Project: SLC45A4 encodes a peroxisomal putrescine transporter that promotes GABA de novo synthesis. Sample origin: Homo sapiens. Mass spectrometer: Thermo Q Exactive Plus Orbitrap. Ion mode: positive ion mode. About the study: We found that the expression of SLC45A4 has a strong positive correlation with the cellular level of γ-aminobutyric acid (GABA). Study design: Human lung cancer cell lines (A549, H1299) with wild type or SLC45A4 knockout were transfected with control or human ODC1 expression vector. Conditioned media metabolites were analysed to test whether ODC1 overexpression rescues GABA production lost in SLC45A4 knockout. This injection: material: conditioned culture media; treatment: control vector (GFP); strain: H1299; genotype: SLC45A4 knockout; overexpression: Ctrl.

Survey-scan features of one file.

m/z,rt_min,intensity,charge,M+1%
386.152,1.16,6.7e4,-,-
191.143,1.16,6.2e4,-,-
427.179,1.16,5.6e4,-,-
227.212,1.16,4.4e4,-,-
502.317,1.17,1.1e5,-,-
428.301,1.17,7.6e4,-,-
472.328,1.17,5.9e4,-,-
491.293,1.17,5.9e4,-,-
209.178,1.17,4.9e4,-,-
492.324,1.17,2.0e5,-,-
209.154,1.17,1.9e5,-,-
408.309,1.17,1.8e5,1,21
369.125,1.17,1.4e5,-,-
384.348,1.17,9.1e4,-,-
543.344,1.17,6.0e4,-,-
173.133,1.17,5.9e4,-,-
338.342,1.17,5.7e4,-,-
95.086,1.17,5.3e4,-,-
531.372,1.17,4.5e4,-,-
745.013,1.18,5.6e4,-,-
163.148,1.18,5.2e4,-,-
436.320,1.19,1.2e5,-,-
422.348,1.19,1.1e5,-,-
250.119,1.19,8.6e4,-,-
766.526,1.19,8.6e4,2,89
810.551,1.19,8.5e4,2,104
383.279,1.19,6.6e4,-,-
352.321,1.19,5.8e4,-,-
802.554,1.19,5.3e4,-,-
345.232,1.19,4.6e4,-,-
350.290,1.19,2.7e5,1,18
422.322,1.19,2.1e5,-,-
545.351,1.19,1.7e5,1,38
768.538,1.19,1.5e5,1,61
487.298,1.19,1.1e5,-,-
341.317,1.19,1.0e5,-,-
378.322,1.19,1.0e5,-,-
458.348,1.19,9.6e4,-,-
466.375,1.19,8.7e4,-,-
510.401,1.19,6.8e4,-,-
364.342,1.19,6.3e4,-,-
722.510,1.20,1.7e5,1,34
744.511,1.20,8.8e4,-,-
227.201,1.20,8.2e4,-,-
452.322,1.20,7.5e4,-,-
490.364,1.20,7.4e4,-,-
496.349,1.20,6.7e4,-,-
855.079,1.20,5.8e4,-,-
439.347,1.20,5.6e4,-,-
449.350,1.20,1.3e5,-,-
355.246,1.20,1.1e5,-,-
598.453,1.20,5.1e4,-,-
437.194,1.21,2.7e5,1,30
556.443,1.21,1.9e5,1,31
214.988,1.21,1.8e5,-,-
576.911,1.21,1.7e5,-,-
407.302,1.21,1.7e5,-,-
595.935,1.21,1.7e5,-,-
526.396,1.21,1.5e5,1,42
496.421,1.21,1.5e5,-,-
482.406,1.21,1.4e5,-,-
460.270,1.21,1.4e5,-,-
394.353,1.21,1.2e5,-,-
506.331,1.21,1.1e5,-,-
452.395,1.21,1.0e5,-,-
502.374,1.21,1.0e5,-,-
350.327,1.21,9.9e4,-,-
742.496,1.21,9.9e4,-,-
634.453,1.21,8.0e4,-,-
788.537,1.21,7.7e4,2,91
405.262,1.21,7.3e4,-,-
832.563,1.21,7.3e4,2,87
654.443,1.21,6.9e4,-,-
414.216,1.21,5.8e4,-,-
450.379,1.21,5.2e4,-,-
509.279,1.21,5.1e4,-,-
454.292,1.21,5.0e4,-,-
468.390,1.22,2.5e5,1,25
721.507,1.22,2.4e5,-,-
512.417,1.22,2.3e5,1,29
438.343,1.22,2.2e5,-,-
482.369,1.22,1.7e5,1,31
663.454,1.22,1.7e5,-,-
702.500,1.22,1.5e5,1,41
614.448,1.22,1.5e5,1,43
658.474,1.22,1.5e5,1,46
570.422,1.22,1.5e5,1,43
438.379,1.22,1.5e5,-,-
380.337,1.22,1.4e5,-,-
540.448,1.22,1.3e5,-,-
316.321,1.22,1.2e5,-,-
600.469,1.22,1.1e5,-,-
336.311,1.22,9.5e4,-,-
546.401,1.22,9.2e4,-,-
584.474,1.22,9.0e4,-,-
408.369,1.22,8.9e4,-,-
570.458,1.22,8.6e4,-,-
644.495,1.22,7.6e4,-,-
854.577,1.22,6.5e4,-,-
628.500,1.22,6.4e4,-,-
